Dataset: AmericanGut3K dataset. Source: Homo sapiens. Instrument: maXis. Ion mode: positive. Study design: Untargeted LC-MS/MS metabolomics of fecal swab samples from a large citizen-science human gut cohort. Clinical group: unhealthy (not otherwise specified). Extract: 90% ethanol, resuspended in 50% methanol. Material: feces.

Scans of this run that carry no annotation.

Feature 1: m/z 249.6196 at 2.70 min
pic 227.1105 / 100
pic 229.1018 / 79
pic 205.0890 / 74
pic 123.0431 / 71
pic 198.0140 / 62
pic 207.0489 / 52
pic 186.9295 / 50
pic 208.9656 / 48
pic 190.0430 / 40
pic 191.0302 / 40

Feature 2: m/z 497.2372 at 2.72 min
pic 495.2432 / 100
pic 497.2412 / 66
pic 437.2383 / 9
pic 469.2017 / 6
pic 312.9975 / 6
pic 459.1664 / 6
pic 347.9466 / 5
pic 495.1508 / 5
pic 249.2655 / 5
pic 297.1782 / 4
pic 390.9996 / 4
pic 298.9078 / 4
pic 325.1149 / 3
pic 449.3167 / 3
pic 437.7005 / 3

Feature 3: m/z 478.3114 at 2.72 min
pic 459.2828 / 100
pic 133.0852 / 70
pic 89.0598 / 69
pic 476.3065 / 59
pic 177.1108 / 39
pic 460.2831 / 32
pic 461.3032 / 14
pic 415.2473 / 8
pic 415.2796 / 6
pic 265.1600 / 6
pic 221.1417 / 5
pic 371.2325 / 5
pic 327.2055 / 5
pic 309.1885 / 4
pic 353.2226 / 4
pic 331.7301 / 4
pic 372.8634 / 3
pic 81.0787 / 3
pic 117.0900 / 3
pic 130.9979 / 3
pic 222.1427 / 3
pic 237.1288 / 3
pic 372.2429 / 3
pic 416.8494 / 3

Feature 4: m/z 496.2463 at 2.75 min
pic 496.2456 / 100
pic 176.9988 / 18
pic 133.9744 / 14
pic 369.3554 / 14
pic 437.2308 / 14
pic 455.9889 / 14
pic 86.0788 / 12
pic 437.0662 / 12
pic 203.0122 / 11
pic 206.9760 / 11
pic 349.0325 / 11
pic 290.8922 / 11
pic 136.9267 / 10
pic 341.0369 / 10
pic 438.2463 / 10
pic 484.9689 / 10
pic 377.1796 / 10
pic 425.0361 / 10
pic 438.1011 / 9
pic 262.1436 / 9
pic 388.8959 / 9
pic 243.9384 / 8
pic 215.1783 / 8
pic 232.1069 / 8
pic 395.9774 / 8
pic 303.8315 / 7
pic 238.8717 / 6
pic 453.0641 / 6

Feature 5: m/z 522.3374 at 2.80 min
pic 503.3062 / 100
pic 520.3340 / 79
pic 89.0597 / 61
pic 133.0856 / 55
pic 504.3109 / 30
pic 177.1126 / 18
pic 178.1163 / 10
pic 505.3154 / 7
pic 522.3397 / 7
pic 459.2711 / 7
pic 309.1902 / 6
pic 91.0772 / 5
pic 90.0605 / 4
pic 506.3124 / 4
pic 175.1011 / 4
pic 221.1400 / 4
pic 397.2427 / 4
pic 485.3020 / 4
pic 265.1645 / 4
pic 353.2109 / 4
pic 222.1455 / 4
pic 131.0758 / 3

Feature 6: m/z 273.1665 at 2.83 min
pic 273.1660 / 100
pic 109.0997 / 12
pic 129.1082 / 12
pic 254.1210 / 11
pic 127.0409 / 8
pic 238.1086 / 8
pic 233.0631 / 7
pic 257.0335 / 7
pic 171.0038 / 5

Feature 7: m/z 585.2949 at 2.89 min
pic 585.2880 / 100
pic 583.2941 / 34
pic 475.9309 / 7
pic 517.3924 / 6
pic 206.9418 / 5
pic 382.9010 / 5
pic 509.2806 / 5
pic 374.8654 / 5
pic 565.6584 / 5
pic 488.8375 / 5
pic 542.0301 / 5
pic 366.9802 / 5
pic 298.9566 / 4
pic 285.0332 / 4
pic 540.2781 / 4
pic 188.0110 / 4
pic 328.8122 / 4
pic 430.1097 / 4
pic 234.9134 / 3
pic 257.9530 / 3
pic 451.1937 / 3
pic 501.8464 / 3
pic 566.1380 / 3
pic 525.2648 / 3

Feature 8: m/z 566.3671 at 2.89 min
pic 564.3596 / 100
pic 547.3336 / 44
pic 89.0594 / 30
pic 133.0858 / 24
pic 177.1124 / 17
pic 548.3329 / 11
pic 566.3648 / 6
pic 549.3478 / 5
pic 265.1651 / 4
pic 221.1406 / 4
pic 550.3452 / 3

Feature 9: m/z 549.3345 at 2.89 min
pic 547.3312 / 100
pic 133.0856 / 73
pic 89.0605 / 56
pic 177.1142 / 47
pic 221.1396 / 30
pic 175.1013 / 11
pic 309.1895 / 10
pic 503.3065 / 10
pic 88.0482 / 10
pic 283.1771 / 10
pic 459.2677 / 9
pic 504.3181 / 8
pic 415.2570 / 8
pic 485.7235 / 8
pic 267.1852 / 7
pic 495.9516 / 6
pic 202.0834 / 6
pic 362.8297 / 5
pic 375.8224 / 5
pic 536.3245 / 5
pic 179.1152 / 5
pic 353.2190 / 5
pic 327.1941 / 5
pic 411.1008 / 5
pic 533.2930 / 5
pic 372.2274 / 5
pic 441.2758 / 4
pic 131.0651 / 4

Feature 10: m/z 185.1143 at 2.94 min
pic 185.1142 / 100
pic 124.0938 / 16
pic 163.1148 / 14
pic 162.0248 / 12
pic 174.9809 / 10
pic 102.9680 / 10
pic 114.9683 / 9
pic 145.0997 / 9
pic 179.9500 / 9
pic 125.9636 / 8
pic 145.9309 / 8
pic 146.9617 / 7
pic 116.9637 / 5
pic 113.9618 / 5

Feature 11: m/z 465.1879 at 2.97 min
pic 465.1934 / 100
pic 447.1879 / 16
pic 266.0904 / 15
pic 282.1088 / 14
pic 158.9158 / 13
pic 283.1202 / 13
pic 398.2335 / 11
pic 309.1357 / 11
pic 390.1260 / 11
pic 154.9863 / 10
pic 159.0107 / 10
pic 310.1512 / 10
pic 255.0868 / 10
pic 376.8956 / 9
pic 404.1321 / 9
pic 131.0028 / 8
pic 372.0767 / 8
pic 350.8254 / 8
pic 450.1688 / 8
pic 170.8940 / 8
pic 273.0330 / 8
pic 339.8118 / 8
pic 370.9077 / 8
pic 392.1028 / 8
pic 404.9784 / 8
pic 434.1520 / 8
pic 342.1360 / 7
pic 279.0893 / 7

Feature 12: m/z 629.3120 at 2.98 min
pic 627.3180 / 100
pic 629.3194 / 16
pic 569.3162 / 9
pic 504.0575 / 6
pic 187.9801 / 5
pic 596.4086 / 5
pic 120.0798 / 5
pic 394.9599 / 4
pic 532.9633 / 4
pic 572.3203 / 4
pic 613.0579 / 4
pic 338.4036 / 4
pic 537.3635 / 4
pic 567.1346 / 4
pic 386.2364 / 4
pic 124.9894 / 4
pic 566.0715 / 4
pic 622.0342 / 4
pic 320.3893 / 3
pic 401.0356 / 3
pic 591.2086 / 3
pic 600.6699 / 3

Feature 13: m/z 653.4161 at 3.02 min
pic 89.0604 / 100
pic 653.4080 / 80
pic 635.3810 / 64
pic 177.1119 / 60
pic 133.0881 / 59
pic 221.1413 / 23
pic 134.0923 / 19
pic 636.4081 / 19
pic 422.1612 / 16
pic 622.0256 / 16
pic 353.2336 / 15
pic 491.7956 / 15
pic 245.9521 / 14
pic 173.9719 / 13
pic 178.1158 / 13
pic 591.1188 / 13
pic 644.9857 / 13
pic 325.1307 / 12
pic 335.1103 / 12
pic 591.3543 / 12
pic 331.0887 / 11
pic 530.3256 / 11
pic 648.3156 / 11
pic 237.0664 / 10
pic 532.8099 / 10
pic 649.4034 / 10
pic 371.2363 / 9
pic 503.3062 / 9

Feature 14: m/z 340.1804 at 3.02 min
pic 340.1775 / 100
pic 338.1713 / 11
pic 133.0881 / 9
pic 156.9847 / 9
pic 138.0960 / 7
pic 163.0585 / 7
pic 126.0648 / 6
pic 252.9502 / 6
pic 317.1622 / 5
pic 247.0985 / 5
pic 321.2059 / 5
pic 297.8627 / 4
pic 175.0749 / 3

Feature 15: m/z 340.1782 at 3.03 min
pic 340.1755 / 100
pic 105.0202 / 9
pic 197.0506 / 9
pic 90.0546 / 8
pic 262.1283 / 8
pic 235.0647 / 7
pic 181.0515 / 7
pic 307.1522 / 6
pic 250.0876 / 6
pic 336.0246 / 6
pic 89.0587 / 6
pic 263.0879 / 5
pic 270.9137 / 5
pic 256.0405 / 5
pic 117.0896 / 4
pic 185.0984 / 4
pic 293.9422 / 4
pic 293.9836 / 4

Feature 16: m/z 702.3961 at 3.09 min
pic 702.4003 / 100
pic 644.0153 / 8
pic 439.8637 / 7
pic 299.0625 / 5
pic 523.1633 / 5
pic 649.0224 / 5
pic 247.0384 / 5
pic 673.5764 / 5
pic 651.7811 / 5
pic 654.0072 / 5
pic 560.1668 / 5
pic 192.8892 / 4
pic 425.1167 / 4
pic 640.9750 / 4
pic 367.1357 / 4
pic 458.8000 / 4
pic 697.9839 / 4
pic 459.9429 / 3
pic 354.1502 / 3
pic 412.0019 / 3
pic 611.8253 / 3
pic 699.8118 / 3
pic 700.3886 / 3
pic 161.1358 / 3
pic 435.1856 / 3
pic 699.4562 / 3
pic 700.6802 / 3

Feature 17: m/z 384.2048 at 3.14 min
pic 384.2055 / 100
pic 89.0584 / 15
pic 133.0859 / 6
pic 373.2061 / 5
pic 373.7129 / 5
pic 381.6990 / 5
pic 298.1724 / 4
pic 188.0972 / 4
pic 199.1008 / 4
pic 145.0789 / 4
pic 360.1870 / 3
pic 103.0744 / 3
pic 166.0885 / 3
pic 290.0074 / 3
pic 382.6896 / 3
pic 188.1171 / 3
pic 133.9682 / 3
pic 326.9954 / 3
pic 332.1978 / 3
pic 222.1419 / 3
pic 366.1317 / 3
pic 189.1073 / 3
pic 361.0256 / 3
pic 327.9941 / 2
pic 177.1121 / 2
pic 382.1348 / 2
pic 268.1747 / 2
pic 280.9619 / 2

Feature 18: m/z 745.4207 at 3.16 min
pic 745.4264 / 100
pic 666.7292 / 11
pic 742.4879 / 10
pic 538.9130 / 7
pic 435.1505 / 6
pic 717.8276 / 6
pic 505.2967 / 5
pic 408.9578 / 5
pic 725.4336 / 5
pic 605.3260 / 4
pic 236.1283 / 4
pic 562.6673 / 4
pic 353.9704 / 4
pic 673.0551 / 4
pic 454.8058 / 4
pic 723.0863 / 4
pic 186.0660 / 4
pic 657.0602 / 4
pic 467.0680 / 3
pic 592.0980 / 3
pic 607.9128 / 3
pic 250.8838 / 3
pic 700.7886 / 3
pic 388.8391 / 3
pic 682.1000 / 3
pic 526.2283 / 3
pic 668.6544 / 3
pic 742.8395 / 3

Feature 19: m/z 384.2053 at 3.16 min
pic 384.2048 / 100
pic 133.0863 / 16
pic 87.1089 / 15
pic 120.0831 / 13
pic 166.0957 / 10
pic 161.0016 / 9
pic 325.2953 / 9
pic 247.9345 / 9
pic 95.0562 / 9
pic 331.1821 / 8
pic 346.1300 / 8
pic 140.0714 / 7
pic 177.1124 / 7
pic 192.9549 / 7
pic 134.0904 / 7
pic 210.8959 / 7
pic 246.9321 / 7
pic 333.2059 / 7

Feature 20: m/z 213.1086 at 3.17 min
pic 213.1086 / 100
pic 109.0518 / 9
pic 184.1337 / 8
pic 195.1190 / 7
pic 107.0705 / 7
pic 91.0527 / 6
pic 185.1240 / 5

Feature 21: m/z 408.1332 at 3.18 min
pic 408.1313 / 100
pic 281.1010 / 12
pic 149.1305 / 12
pic 154.0683 / 10
pic 327.1384 / 10
pic 312.7887 / 9
pic 225.0506 / 9
pic 390.1294 / 9
pic 212.0112 / 9
pic 328.1555 / 8
pic 180.0849 / 8
pic 191.0594 / 8
pic 351.2048 / 8
pic 225.0741 / 7
pic 350.0929 / 7
pic 164.9187 / 7
pic 239.0612 / 7
pic 318.9540 / 7
pic 254.0911 / 7
pic 267.9836 / 7
pic 341.2426 / 7
pic 211.0949 / 6
pic 221.2306 / 6
pic 240.0652 / 6
pic 337.0721 / 6
pic 258.1504 / 6
pic 286.8723 / 6
pic 351.0127 / 6

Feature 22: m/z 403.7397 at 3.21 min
pic 166.0898 / 100
pic 89.0603 / 88
pic 133.0854 / 36
pic 395.2204 / 33
pic 251.0786 / 29
pic 177.1120 / 28
pic 232.1282 / 26
pic 357.9878 / 25
pic 131.0699 / 23
pic 305.1682 / 20
pic 385.1789 / 17
pic 115.9631 / 17
pic 397.0372 / 17
pic 221.1440 / 16
pic 396.2314 / 16
pic 144.0779 / 16
pic 155.1039 / 15
pic 195.0933 / 15
pic 266.9072 / 15
pic 254.1447 / 14
pic 355.0967 / 14
pic 358.2271 / 14
pic 132.9930 / 13
pic 321.1163 / 13
pic 332.0405 / 13
pic 347.9628 / 13
pic 378.1545 / 13
pic 325.0081 / 13

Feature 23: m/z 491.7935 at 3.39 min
pic 133.0848 / 100
pic 177.1097 / 90
pic 484.2788 / 86
pic 210.1218 / 69
pic 188.1011 / 62
pic 89.0587 / 61
pic 144.0753 / 60
pic 473.1547 / 54
pic 483.2863 / 42
pic 276.1559 / 39
pic 221.1403 / 35
pic 243.1708 / 33
pic 166.0909 / 31
pic 282.1093 / 29
pic 489.3321 / 29
pic 383.7419 / 27
pic 480.7392 / 27
pic 432.0146 / 26
pic 254.1468 / 25
pic 458.7971 / 25
pic 174.0876 / 24
pic 404.2247 / 24
pic 439.2643 / 24
pic 182.0851 / 22
pic 425.5151 / 22
pic 484.2316 / 22
pic 174.1875 / 22
pic 320.1770 / 22

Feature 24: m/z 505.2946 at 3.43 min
pic 133.0856 / 100
pic 177.1101 / 63
pic 89.0586 / 57
pic 166.0894 / 24
pic 155.0998 / 19
pic 232.1292 / 17
pic 283.1838 / 16
pic 254.1427 / 15
pic 156.1065 / 15
pic 188.1014 / 13
pic 189.0983 / 10
pic 464.2649 / 10
pic 503.3227 / 9
pic 210.1103 / 9
pic 291.9321 / 9
pic 145.1026 / 9
pic 317.1805 / 9
pic 433.1548 / 9
pic 494.3096 / 9
pic 335.0869 / 8
pic 134.0845 / 8
pic 263.0107 / 8
pic 445.1338 / 8
pic 195.9488 / 8
pic 303.1831 / 8
pic 307.1808 / 8
pic 389.1790 / 8
pic 402.1341 / 8

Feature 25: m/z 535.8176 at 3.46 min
pic 535.8156 / 100
pic 89.0592 / 90
pic 232.1327 / 64
pic 133.0854 / 59
pic 177.1097 / 48
pic 188.1037 / 45
pic 117.0905 / 44
pic 298.1731 / 34
pic 527.2956 / 32
pic 527.7972 / 28
pic 519.2557 / 27
pic 525.3212 / 26
pic 276.1551 / 24
pic 149.0235 / 22
pic 144.0764 / 21
pic 528.2828 / 21
pic 210.1153 / 20
pic 262.0830 / 20
pic 221.1341 / 18
pic 334.1325 / 18
pic 199.1298 / 17
pic 466.0132 / 17
pic 474.7896 / 17
pic 483.0587 / 16
pic 265.1621 / 16
pic 283.1725 / 16
pic 524.0844 / 16
pic 87.0450 / 15

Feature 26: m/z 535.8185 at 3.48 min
pic 133.0855 / 100
pic 193.0518 / 91
pic 527.3084 / 80
pic 525.3289 / 63
pic 221.1434 / 58
pic 254.1423 / 57
pic 188.1057 / 49
pic 89.0596 / 46
pic 519.2480 / 38
pic 535.8151 / 31
pic 144.0791 / 28
pic 237.0784 / 27
pic 177.1085 / 24
pic 232.1327 / 22
pic 533.8336 / 22
pic 327.2167 / 21
pic 528.8165 / 20
pic 149.0235 / 20
pic 183.0991 / 19
pic 175.0938 / 18
pic 351.1984 / 18
pic 355.0214 / 18
pic 474.0703 / 18
pic 164.0965 / 17
pic 210.1147 / 17
pic 325.1275 / 17
pic 345.1608 / 16
pic 460.8512 / 16

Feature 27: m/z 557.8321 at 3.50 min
pic 549.3204 / 100
pic 133.0838 / 66
pic 557.8268 / 64
pic 232.1262 / 48
pic 89.0599 / 36
pic 177.1145 / 35
pic 188.1067 / 33
pic 549.8322 / 24
pic 276.1616 / 22
pic 221.1419 / 19
pic 133.0678 / 16
pic 230.1553 / 16
pic 546.8459 / 16
pic 342.1949 / 15
pic 117.0896 / 14
pic 512.1863 / 13
pic 528.4675 / 13
pic 550.8378 / 13
pic 555.1994 / 13
pic 546.3606 / 12
pic 384.2494 / 12
pic 285.1619 / 11
pic 527.7762 / 11
pic 555.8568 / 11
pic 240.1294 / 11
pic 351.2100 / 11
pic 555.3433 / 11
pic 90.0622 / 10

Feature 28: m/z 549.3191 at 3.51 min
pic 89.0601 / 100
pic 133.0850 / 99
pic 177.1126 / 43
pic 221.1393 / 40
pic 80.0545 / 25
pic 188.1059 / 22
pic 546.7781 / 20
pic 166.0938 / 18
pic 254.1440 / 17
pic 546.8370 / 16
pic 144.0768 / 16
pic 494.0070 / 16
pic 549.3206 / 16
pic 233.1388 / 14
pic 298.1827 / 14
pic 546.2859 / 14
pic 547.3416 / 13
pic 265.1701 / 12
pic 178.1143 / 12
pic 111.0718 / 11
pic 102.0665 / 11
pic 124.0795 / 10
pic 516.3123 / 9
pic 188.0688 / 9
pic 190.1290 / 9
pic 428.6896 / 9
pic 437.2259 / 9
pic 161.1216 / 9

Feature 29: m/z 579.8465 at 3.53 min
pic 193.0528 / 100
pic 89.0614 / 90
pic 177.1110 / 53
pic 237.0759 / 41
pic 133.0857 / 40
pic 571.3282 / 33
pic 577.8710 / 32
pic 569.3575 / 28
pic 571.8360 / 24
pic 166.0887 / 21
pic 87.0454 / 20
pic 565.2731 / 19
pic 219.1270 / 19
pic 578.2966 / 19
pic 238.0816 / 18
pic 298.6715 / 17
pic 307.1819 / 17
pic 295.6973 / 17
pic 102.0650 / 16
pic 387.2320 / 16
pic 578.2616 / 16
pic 196.9429 / 15
pic 566.7153 / 15
pic 211.1131 / 14
pic 507.2791 / 14
pic 538.8346 / 14
pic 176.8976 / 14
pic 563.2766 / 14

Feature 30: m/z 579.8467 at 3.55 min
pic 579.8503 / 100
pic 193.0490 / 71
pic 133.0848 / 60
pic 89.0580 / 46
pic 571.3350 / 36
pic 320.1825 / 34
pic 296.2081 / 22
pic 541.9547 / 19
pic 166.0843 / 18
pic 568.8828 / 18
pic 560.3262 / 17
pic 284.0708 / 16
pic 305.1740 / 16
pic 430.2250 / 16
pic 239.0571 / 16
pic 221.1382 / 15
pic 177.1166 / 14
pic 193.0997 / 14
pic 304.1549 / 14
pic 577.8699 / 14
pic 179.0572 / 14
pic 351.0323 / 14
pic 576.6125 / 14
pic 144.0738 / 13
pic 505.8291 / 13
pic 163.0277 / 13
pic 238.0784 / 12
pic 254.1486 / 12

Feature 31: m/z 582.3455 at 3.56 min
pic 133.0876 / 100
pic 177.1113 / 89
pic 89.0595 / 55
pic 221.1376 / 54
pic 155.1037 / 51
pic 199.1216 / 21
pic 580.3421 / 21
pic 91.0724 / 21
pic 549.3218 / 21
pic 90.0626 / 19
pic 497.9912 / 19
pic 131.0687 / 19
pic 530.2715 / 18
pic 221.1014 / 18
pic 329.0675 / 18
pic 99.8678 / 17
pic 195.1010 / 17
pic 579.8535 / 17
pic 80.0536 / 16
pic 251.1458 / 16
pic 579.1107 / 16
pic 473.2926 / 16
pic 178.1183 / 15
pic 232.1290 / 15
pic 266.1674 / 15
pic 125.0796 / 15
pic 254.1380 / 15
pic 579.3391 / 15

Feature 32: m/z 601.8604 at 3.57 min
pic 601.8596 / 100
pic 133.0841 / 72
pic 593.3568 / 56
pic 593.8471 / 34
pic 577.0110 / 27
pic 590.8615 / 27
pic 594.3487 / 26
pic 232.1211 / 25
pic 177.1104 / 24
pic 199.0930 / 24
pic 250.1161 / 24
pic 481.9933 / 24
pic 166.0457 / 24
pic 542.4901 / 24
pic 254.1409 / 22
pic 549.3198 / 22
pic 232.0914 / 21
pic 295.6895 / 21
pic 591.3616 / 20
pic 592.8868 / 20
pic 600.2448 / 20
pic 155.1006 / 19
pic 459.0843 / 19
pic 340.6671 / 18
pic 427.9630 / 18
pic 511.0071 / 18
pic 199.1295 / 17
pic 298.1666 / 17

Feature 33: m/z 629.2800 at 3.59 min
pic 629.2792 / 100
pic 626.8502 / 36
pic 626.3517 / 32
pic 133.0848 / 17
pic 219.1302 / 13
pic 193.0526 / 13
pic 627.3458 / 12
pic 302.2001 / 11
pic 626.2587 / 10
pic 171.1131 / 10
pic 223.1096 / 9
pic 625.3800 / 9
pic 572.3237 / 9
pic 625.8177 / 8
pic 79.0569 / 8
pic 301.1741 / 8
pic 448.2180 / 8
pic 626.0735 / 8
pic 490.6970 / 7
pic 502.9681 / 7
pic 503.2487 / 7
pic 552.1505 / 7
pic 595.9633 / 7
pic 599.8411 / 7
pic 600.5089 / 6
pic 147.0821 / 6
pic 237.0744 / 6
pic 517.2867 / 6

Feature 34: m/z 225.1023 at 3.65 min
pic 225.1047 / 100
pic 211.0851 / 31
pic 165.0541 / 17
pic 93.0711 / 12
pic 139.0580 / 11
pic 124.0888 / 10
pic 210.0800 / 6
pic 218.1096 / 5
pic 223.0572 / 5
pic 144.0586 / 5
pic 156.9774 / 5
pic 211.0157 / 5
pic 202.9765 / 5
pic 202.0215 / 5
pic 159.9690 / 4
pic 121.0614 / 4
pic 99.0417 / 3

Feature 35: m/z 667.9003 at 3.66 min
pic 667.8927 / 100
pic 133.0850 / 62
pic 665.4266 / 28
pic 622.0395 / 26
pic 89.0587 / 26
pic 656.9084 / 24
pic 660.4031 / 23
pic 232.1283 / 21
pic 665.9185 / 19
pic 149.0238 / 17
pic 373.0089 / 16
pic 659.8956 / 16
pic 666.3490 / 16
pic 166.0918 / 15
pic 221.1344 / 14
pic 637.8788 / 14
pic 350.1852 / 12
pic 538.3372 / 12
pic 276.1575 / 11
pic 570.9023 / 11
pic 650.5502 / 11
pic 656.8688 / 11
pic 457.5141 / 10
pic 649.4120 / 10
pic 600.9737 / 10
pic 308.3371 / 9
pic 159.1041 / 9
pic 245.9322 / 9

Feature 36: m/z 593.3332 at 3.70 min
pic 593.3386 / 100
pic 343.1652 / 96
pic 345.1801 / 93
pic 344.1713 / 83
pic 470.2632 / 78
pic 468.2463 / 35
pic 225.1379 / 27
pic 159.1769 / 17
pic 166.0869 / 16
pic 265.0782 / 16
pic 285.1562 / 16
pic 471.2682 / 15
pic 270.1600 / 14
pic 469.2705 / 13
pic 331.0537 / 13
pic 134.0617 / 12
pic 135.9687 / 12
pic 210.1170 / 12
pic 344.8694 / 12
pic 491.0029 / 12
pic 287.1617 / 11
pic 550.8912 / 11
pic 457.2164 / 10
pic 164.0715 / 10
pic 268.1124 / 10
pic 315.1179 / 10
pic 319.0135 / 9
pic 408.9897 / 9

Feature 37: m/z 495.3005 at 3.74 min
pic 414.3391 / 100
pic 396.3266 / 99
pic 495.2996 / 36
pic 133.0864 / 25
pic 232.1276 / 19
pic 397.3307 / 19
pic 492.5879 / 19
pic 246.0634 / 16
pic 249.0513 / 16
pic 191.2444 / 16
pic 416.3443 / 13
pic 493.2863 / 13
pic 221.0321 / 13
pic 486.3575 / 13
pic 144.0736 / 12
pic 188.1062 / 12
pic 298.1739 / 12
pic 415.3363 / 12
pic 491.2781 / 11
pic 90.0634 / 11
pic 276.1591 / 11
pic 440.9669 / 11
pic 246.9183 / 11
pic 236.1221 / 10
pic 265.1492 / 10
pic 489.9534 / 10
pic 391.1905 / 10
pic 378.3825 / 9

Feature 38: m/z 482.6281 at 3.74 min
pic 133.0872 / 100
pic 89.0591 / 49
pic 177.1135 / 49
pic 80.0543 / 24
pic 231.1353 / 15
pic 103.0359 / 13
pic 221.1169 / 13
pic 164.0871 / 11
pic 221.1429 / 11
pic 290.0861 / 11
pic 159.0977 / 11
pic 225.8691 / 11
pic 245.0244 / 11
pic 265.1645 / 10
pic 101.0608 / 10
pic 435.8125 / 10
pic 166.0905 / 10
pic 279.0894 / 9
pic 439.1325 / 9
pic 182.0598 / 9
pic 194.0870 / 9
pic 87.0425 / 8
pic 124.0792 / 8
pic 184.0939 / 8
pic 245.1393 / 8
pic 329.0268 / 8
pic 432.6682 / 8
pic 460.4741 / 8

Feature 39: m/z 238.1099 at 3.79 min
pic 238.1123 / 100
pic 191.0328 / 11
pic 161.0944 / 10
pic 112.9758 / 7
pic 227.0919 / 7
pic 204.9263 / 7
pic 221.1187 / 6
pic 133.0871 / 6
pic 204.1082 / 5
pic 213.9233 / 5
pic 186.0664 / 5
pic 193.0339 / 5
pic 226.0860 / 5
pic 228.0937 / 4
pic 163.1092 / 4
pic 186.9378 / 3
pic 212.0533 / 3
pic 220.8795 / 3

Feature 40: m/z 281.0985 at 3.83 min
pic 281.1016 / 100
pic 133.0964 / 11
pic 247.2464 / 9
pic 257.0279 / 7
pic 81.0712 / 7
pic 161.8857 / 6
pic 243.0455 / 6
pic 195.9332 / 5
pic 245.1134 / 5
pic 195.1792 / 5
pic 242.8890 / 5
pic 141.1304 / 5
pic 241.9413 / 5
pic 195.0627 / 4

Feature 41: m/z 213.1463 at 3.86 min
pic 213.1452 / 100
pic 195.1198 / 14
pic 172.9649 / 12
pic 109.1012 / 11
pic 143.9982 / 10
pic 196.0629 / 10
pic 131.9336 / 9
pic 186.1895 / 9
pic 190.9586 / 9
pic 192.9788 / 9
pic 162.0054 / 8
pic 170.9143 / 8
pic 195.1420 / 7
pic 150.0642 / 6
pic 125.9887 / 6
pic 170.9481 / 5

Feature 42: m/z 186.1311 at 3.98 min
pic 163.1141 / 100
pic 181.1239 / 51
pic 145.1035 / 27
pic 186.1326 / 24
pic 79.0207 / 22
pic 134.0104 / 11
pic 83.0893 / 10
pic 109.0647 / 10
pic 141.9624 / 10
pic 127.0893 / 9
pic 161.9681 / 8
pic 128.0969 / 6
pic 179.9827 / 5

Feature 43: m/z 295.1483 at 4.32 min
pic 295.1497 / 100
pic 235.1293 / 24
pic 291.0857 / 9
pic 266.0164 / 8
pic 263.1652 / 8
pic 210.9030 / 7
pic 268.1555 / 7
pic 171.0088 / 7
pic 224.0304 / 7
pic 276.0443 / 5

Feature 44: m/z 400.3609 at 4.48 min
pic 400.3586 / 100
pic 398.3423 / 31
pic 367.0088 / 11
pic 366.8222 / 5
pic 133.9686 / 5
pic 295.9724 / 5
pic 356.9963 / 4
pic 309.0100 / 4
pic 398.0094 / 4
pic 398.2435 / 4
pic 365.1012 / 4
pic 159.0256 / 3
pic 280.1483 / 3
pic 337.9840 / 3
pic 266.0532 / 3
pic 358.9936 / 3
pic 378.0019 / 3
pic 377.0049 / 3
pic 151.9795 / 3
pic 383.2246 / 3
pic 166.1297 / 2
pic 131.9760 / 2

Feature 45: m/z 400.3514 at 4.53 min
pic 398.3406 / 100
pic 243.9401 / 8
pic 115.9599 / 8
pic 358.9977 / 8
pic 136.0081 / 7
pic 259.9666 / 6
pic 338.9938 / 6
pic 376.3180 / 6
pic 151.9375 / 5
pic 246.9244 / 5
pic 334.9762 / 5
pic 224.9928 / 5
pic 346.9882 / 5
pic 356.9788 / 5
pic 373.9508 / 5
pic 124.0781 / 5
pic 218.1849 / 5
pic 352.7511 / 5
pic 240.1329 / 4
pic 249.1081 / 4
pic 377.9623 / 4
pic 352.3177 / 4
pic 133.0777 / 4
pic 397.3702 / 4
pic 192.1659 / 4
pic 326.3130 / 4
pic 324.3688 / 3

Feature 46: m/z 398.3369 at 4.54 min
pic 398.3391 / 100
pic 133.9728 / 9
pic 115.9599 / 8
pic 366.9951 / 8
pic 396.3215 / 7
pic 213.0377 / 6
pic 396.2146 / 6
pic 310.2628 / 6
pic 388.0045 / 6
pic 186.1036 / 5
pic 377.0243 / 5
pic 377.0079 / 5
pic 182.0618 / 5
pic 357.0094 / 5
pic 285.2384 / 4
pic 325.9886 / 4
pic 345.9956 / 4
pic 151.9783 / 4
pic 194.1561 / 4
pic 245.9379 / 4
pic 378.8900 / 4
pic 346.9832 / 4
pic 205.9557 / 4
pic 254.1986 / 4
pic 393.9706 / 4
pic 177.9471 / 3
pic 290.0947 / 3
pic 313.9455 / 3

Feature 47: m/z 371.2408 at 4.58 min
pic 371.2407 / 100
pic 307.9973 / 14
pic 169.0942 / 14
pic 297.9879 / 13
pic 369.1183 / 13
pic 350.0195 / 12
pic 308.9921 / 10
pic 83.0495 / 10
pic 259.1301 / 9
pic 280.8274 / 9
pic 288.9822 / 9
pic 327.9497 / 9
pic 163.1563 / 8
pic 247.2079 / 8
pic 224.0102 / 8
pic 369.1958 / 8
pic 337.1529 / 8
pic 355.9518 / 8
pic 248.9118 / 7
pic 246.9210 / 7
pic 143.0500 / 7
pic 289.9455 / 7
pic 309.9542 / 7
pic 107.0875 / 6
pic 310.2095 / 6

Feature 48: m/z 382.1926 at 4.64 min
pic 382.1948 / 100
pic 321.1657 / 88
pic 161.1362 / 51
pic 267.0851 / 34
pic 121.0992 / 30
pic 299.2011 / 27
pic 191.0438 / 20
pic 133.0990 / 19
pic 373.9731 / 19
pic 327.8231 / 17
pic 351.0118 / 17
pic 323.1630 / 17
pic 348.0779 / 17
pic 117.0670 / 16
pic 93.0679 / 15
pic 245.9405 / 14
pic 240.1752 / 14
pic 184.9621 / 13
pic 261.1452 / 12

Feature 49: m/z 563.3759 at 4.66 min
pic 563.3821 / 100
pic 445.2327 / 8
pic 481.2138 / 6
pic 144.9772 / 6
pic 175.1027 / 5
pic 380.0748 / 5
pic 547.3705 / 5
pic 558.2113 / 5
pic 326.9850 / 5
pic 557.1666 / 5
pic 423.8373 / 5
pic 487.2184 / 5
pic 507.2001 / 5
pic 327.0247 / 4
pic 333.2201 / 4
pic 321.0329 / 4
pic 452.7396 / 4
pic 287.1447 / 4
pic 295.0522 / 4
pic 464.1216 / 4
pic 561.3455 / 4
pic 515.2245 / 3

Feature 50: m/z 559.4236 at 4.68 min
pic 541.4009 / 100
pic 175.1345 / 97
pic 233.1738 / 75
pic 542.4031 / 59
pic 117.0894 / 45
pic 89.0627 / 35
pic 135.0983 / 32
pic 349.2548 / 28
pic 193.1414 / 23
pic 548.3398 / 23
pic 389.0359 / 22
pic 476.9945 / 22
pic 483.5326 / 22
pic 321.2485 / 21
pic 309.1954 / 18
pic 535.8915 / 18
pic 538.9468 / 17
pic 554.8888 / 17
pic 304.9930 / 16
pic 352.1877 / 16
pic 541.0511 / 16
pic 148.0719 / 15
pic 371.2423 / 15
pic 541.2508 / 15
pic 555.0237 / 15

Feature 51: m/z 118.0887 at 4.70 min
pic 118.0864 / 100
pic 94.9449 / 11
pic 90.9466 / 6
pic 76.9296 / 5
